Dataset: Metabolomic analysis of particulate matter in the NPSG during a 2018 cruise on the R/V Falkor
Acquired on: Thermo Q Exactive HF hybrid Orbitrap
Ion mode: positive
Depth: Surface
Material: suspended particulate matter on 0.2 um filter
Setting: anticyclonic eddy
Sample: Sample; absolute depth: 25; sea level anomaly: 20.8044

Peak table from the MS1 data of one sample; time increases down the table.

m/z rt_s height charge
540.348 1233 1.9e5 -
594.832 1233 1.8e5 -
846.746 1233 1.8e5 -
863.816 1233 1.7e5 -
516.833 1233 1.6e5 -
790.761 1233 1.4e5 -
834.784 1233 1.4e5 -
231.116 1233 1.3e5 -
136.105 1233 1.2e5 -
98.072 1233 1.1e5 -
820.729 1234 2.0e5 -
235.850 1234 1.2e5 -
825.267 1234 1.1e5 -
124.004 1235 1.7e5 -
868.728 1235 1.4e5 -
591.859 1235 1.4e5 -
145.931 1235 1.3e5 -
805.758 1236 1.9e5 -
129.062 1236 1.9e5 -
646.311 1236 1.3e5 -
642.806 1237 2.8e5 -
227.294 1237 2.3e5 -
567.843 1238 2.2e5 -
881.788 1238 1.9e5 -
275.940 1239 1.8e5 -
422.871 1239 1.2e5 -
102.975 1240 2.9e5 -
798.749 1240 1.8e5 -
866.721 1240 1.7e5 -
506.874 1240 1.3e5 -
447.348 1240 1.2e5 -
572.820 1241 2.5e5 -
802.819 1241 2.5e5 -
613.779 1241 1.9e5 -
688.303 1241 1.5e5 -
360.897 1241 1.3e5 -
675.779 1241 2.1e5 -
111.040 1241 1.6e5 -
142.967 1241 1.5e5 -
842.709 1241 1.4e5 -
809.799 1241 1.2e5 -
827.740 1242 1.8e5 -
124.087 1242 1.6e5 -
741.284 1242 1.4e5 -
726.789 1243 2.4e5 -
622.796 1243 1.7e5 -
779.771 1243 1.5e5 -
856.267 1243 1.4e5 -
85.077 1243 1.2e5 -
89.060 1243 1.2e5 -
542.319 1244 2.1e5 -
845.777 1244 2.0e5 -
660.779 1244 1.7e5 -
638.799 1244 1.7e5 -
584.313 1244 1.6e5 -
767.809 1244 1.4e5 -
359.894 1244 1.2e5 -
562.329 1245 1.9e5 -
839.799 1245 1.8e5 -
857.737 1245 1.6e5 -
876.276 1246 2.0e5 -
509.347 1246 1.8e5 -
235.850 1246 1.4e5 -
606.294 1246 1.3e5 -
103.051 1246 1.3e5 -
760.324 1247 1.5e5 -
572.820 1248 3.3e5 -
765.742 1248 2.2e5 -
629.843 1248 2.1e5 -
233.991 1248 1.5e5 -
560.358 1248 2.4e5 -
832.814 1248 1.9e5 -
633.784 1248 1.5e5 -
458.875 1248 1.5e5 -
73.532 1249 3.0e5 -
622.797 1249 1.9e5 -
475.874 1249 1.7e5 -
237.110 1249 1.6e5 -
706.778 1249 1.6e5 -
179.065 1249 1.5e5 -
753.746 1250 2.8e5 -
646.311 1250 2.4e5 -
421.870 1250 1.8e5 -
653.796 1250 1.5e5 -
124.087 1250 1.2e5 -
834.286 1251 3.5e5 -
750.303 1251 3.2e5 -
822.745 1251 1.9e5 -
852.762 1251 1.4e5 -
805.258 1251 1.4e5 -
529.357 1251 1.3e5 -
359.922 1252 2.6e5 -
841.771 1252 2.5e5 -
784.744 1252 2.4e5 -
780.713 1252 1.9e5 -
656.834 1253 3.6e5 -
730.295 1253 2.2e5 -
600.814 1253 2.0e5 -
498.357 1253 1.9e5 -
593.806 1254 3.0e5 -
